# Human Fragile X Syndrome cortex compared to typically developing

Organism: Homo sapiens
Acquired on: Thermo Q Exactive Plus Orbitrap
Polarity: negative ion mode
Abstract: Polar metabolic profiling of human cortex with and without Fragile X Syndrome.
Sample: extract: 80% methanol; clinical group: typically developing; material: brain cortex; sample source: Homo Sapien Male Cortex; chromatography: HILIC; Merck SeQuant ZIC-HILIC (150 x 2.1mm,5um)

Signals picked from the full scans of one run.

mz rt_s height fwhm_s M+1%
434.088 289 7.3e4 15 -
305.037 289 4.5e4 17 -
143.107 290 2.5e5 109 -
121.040 290 2.0e5 10 -
190.017 290 1.8e5 22 -
240.124 290 1.4e5 16 -
116.927 290 1.0e5 29 -
430.123 290 7.5e4 11 24
144.029 290 6.7e4 34 -
175.115 290 5.1e4 23 -
112.016 290 4.9e4 17 -
204.064 290 3.9e4 10 -
351.133 290 3.7e4 13 17
115.075 292 2.2e5 11 -
144.066 292 1.4e5 42 -
191.019 292 1.1e5 43 -
569.254 292 8.9e4 20 30
454.150 292 5.8e4 17 -
410.088 292 5.8e4 14 26
168.013 292 5.6e4 17 -
433.105 292 5.2e4 17 -
139.006 292 4.5e4 27 -
518.182 292 3.8e4 10 24
307.062 292 6.2e4 16 -
216.087 293 1.5e5 34 -
110.023 293 1.3e5 20 -
198.113 293 1.2e5 23 -
182.053 293 7.6e4 17 -
167.020 293 6.1e4 19 -
165.068 293 5.7e4 16 -
131.053 293 4.9e4 27 -
103.998 293 4.6e4 73 -
431.179 293 3.7e4 17 -
413.168 294 5.6e4 15 20
392.078 294 3.8e4 16 16
105.044 295 9.0e4 4 -
200.056 295 8.8e4 19 -
189.003 295 6.3e4 20 -
215.128 295 5.4e4 59 -
152.034 295 4.7e4 16 -
147.029 295 4.4e4 20 -
322.092 295 1.4e5 10 -
481.194 295 1.3e5 19 28
488.136 295 8.9e4 12 20
82.953 296 2.9e5 14 -
416.168 296 2.8e5 63 -
425.120 296 2.2e5 14 21
245.078 296 1.6e5 19 13
404.131 296 1.6e5 16 -
434.142 296 1.4e5 17 17
131.035 296 1.2e5 6 -
133.051 296 9.6e4 9 -
555.238 296 8.2e4 20 -
107.024 296 7.9e4 6 -
110.035 296 7.8e4 4 -
135.044 296 7.0e4 24 -
460.160 296 6.8e4 36 -
189.077 296 5.9e4 6 -
175.062 296 5.7e4 9 -
162.066 296 5.4e4 9 -
149.046 296 5.2e4 13 -
114.018 296 5.2e4 16 -
177.077 296 4.9e4 6 -
509.217 296 4.2e4 17 -
164.082 296 4.1e4 13 -
204.088 296 4.1e4 10 -
210.078 296 4.1e4 7 -
146.035 296 4.0e4 6 -
399.085 296 3.9e4 13 -
422.088 296 3.9e4 16 -
169.061 296 3.8e4 20 -
541.223 296 3.8e4 23 46
494.122 296 2.4e5 17 -
423.065 296 3.7e4 10 -
196.028 298 2.3e5 19 -
401.083 298 2.2e5 11 15
425.014 298 1.3e5 23 -
327.024 298 1.1e5 13 5
84.950 298 9.3e4 16 -
447.174 298 9.1e4 16 21
480.113 299 4.8e4 10 22
84.008 299 4.7e4 26 -
180.033 300 9.5e4 40 -
89.050 300 6.2e4 9 -
315.034 301 8.3e4 22 11
559.104 301 6.5e4 10 23
288.090 301 4.5e4 13 -
340.083 302 2.5e5 13 -
156.066 302 7.3e4 36 -
229.052 302 7.0e4 13 -
403.166 302 4.8e4 20 17
497.135 302 4.4e4 11 -
200.061 303 3.3e5 19 -
437.068 303 2.3e5 11 19
436.071 303 4.9e4 14 -
342.099 303 4.7e4 13 -
159.102 303 4.5e4 9 -
390.116 303 4.4e4 13 -
135.024 305 3.5e5 10 -
380.105 305 2.5e5 14 15
